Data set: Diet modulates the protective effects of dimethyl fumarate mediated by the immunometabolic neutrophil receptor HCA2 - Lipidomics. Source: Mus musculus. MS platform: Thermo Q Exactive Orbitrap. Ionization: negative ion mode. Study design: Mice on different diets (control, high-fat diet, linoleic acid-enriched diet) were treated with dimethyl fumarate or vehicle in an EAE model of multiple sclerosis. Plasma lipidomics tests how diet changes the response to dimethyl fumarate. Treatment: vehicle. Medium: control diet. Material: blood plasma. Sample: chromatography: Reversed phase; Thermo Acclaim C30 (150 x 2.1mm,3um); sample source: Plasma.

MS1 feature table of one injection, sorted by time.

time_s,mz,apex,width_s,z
784,1117.5802,9.3e4,22,-
784,1141.6274,9.0e4,22,-
784,1162.5150,8.9e4,32,-
784,861.6720,8.8e4,13,-
784,2119.1769,8.7e4,16,1
784,1209.6139,6.9e4,19,-
784,976.6303,6.5e4,21,-
784,1231.5060,6.4e4,19,1
784,1185.5687,6.4e4,21,-
788,826.6449,6.7e5,13,1
788,780.6384,4.0e5,13,1
788,1240.5325,3.9e5,22,1
788,1308.5213,2.5e5,22,1
788,1376.5082,1.4e5,31,1
788,1254.5527,1.2e5,31,1
788,1444.4964,9.9e4,21,-
788,1322.5428,9.8e4,24,-
788,1166.5310,7.9e4,29,-
788,1467.5543,6.2e4,18,-
788,1390.5317,6.2e4,23,-
791,718.5418,2.1e5,13,-
791,928.5719,1.9e5,16,1
791,1548.8787,1.4e5,16,1
791,996.5592,1.0e5,12,-
791,1714.2214,7.5e4,14,1
791,1783.2101,7.0e4,12,-
791,1647.2384,6.9e4,12,-
791,1189.5329,6.5e4,23,1
791,1616.8699,6.2e4,12,-
791,1919.1893,5.8e4,13,-
791,1458.5198,5.4e4,24,-
791,812.5852,5.2e4,32,-
794,798.6052,4.8e5,18,1
794,864.5377,3.5e5,14,1
794,932.5262,3.0e5,14,1
794,1000.5136,1.8e5,14,1
794,1068.5007,1.4e5,14,1
794,791.6041,1.1e5,14,-
794,1136.4864,8.1e4,11,-
794,1122.5516,7.4e4,20,-
794,786.5264,7.4e4,12,-
794,966.5714,7.3e4,49,-
794,1204.4739,7.3e4,11,-
794,1144.5978,6.1e4,26,1
794,1212.5855,5.7e4,41,-
794,875.6184,4.3e4,21,-
794,1258.5220,4.2e4,19,-
794,1526.5030,3.7e4,14,-
797,754.6232,7.1e5,11,1
797,769.6256,6.9e5,18,1
797,776.5634,5.2e5,14,1
797,965.6235,5.2e5,20,1
797,1033.6111,3.9e5,20,1
797,950.6147,3.7e5,20,1
797,1018.6031,1.9e5,20,1
797,996.6091,1.1e5,20,-
797,844.5515,1.1e5,14,1
797,1154.5780,1.1e5,16,1
797,771.5775,1.1e5,20,-
797,868.6122,1.0e5,11,-
797,984.5666,7.8e4,31,-
797,792.5978,7.3e4,11,-
797,819.6209,7.2e4,14,-
797,1222.5657,7.1e4,16,1
797,912.5396,7.0e4,11,-
797,823.6143,6.4e4,11,-
797,980.5285,6.1e4,14,-
797,1023.5826,6.0e4,13,1
797,955.5953,5.5e4,13,1
800,1101.5988,2.7e5,16,1
800,1169.5868,2.0e5,19,1
800,1086.5907,1.5e5,16,1
800,1237.5742,1.2e5,19,1
800,1305.5622,1.1e5,16,1
800,867.6344,6.6e4,34,-
800,1373.5514,6.1e4,16,-
800,1441.5388,5.3e4,18,-
800,1091.5705,5.1e4,16,-
800,649.5426,4.6e4,10,-
800,1115.6172,4.5e4,11,-
800,1183.6031,4.1e4,13,-
800,1509.5275,3.9e4,20,-
802,812.5473,3.8e5,16,1
802,880.5347,2.0e5,16,1
802,948.5225,1.7e5,16,1
802,1016.5097,1.2e5,16,1
802,1084.4969,8.2e4,13,1
802,824.6219,6.9e4,21,1
802,881.6816,6.2e4,15,-
802,1152.4843,5.7e4,13,-
802,888.6138,5.1e4,20,1
802,1220.4705,4.5e4,10,-
805,1468.8958,6.8e5,12,1
805,688.5925,7.1e4,12,-
805,642.5863,5.4e4,10,-
805,1605.8718,4.3e4,12,-
807,838.6015,4.2e5,14,1
807,790.5779,2.7e5,12,1
807,1456.8951,2.0e5,14,1
807,1381.8639,1.4e5,16,1
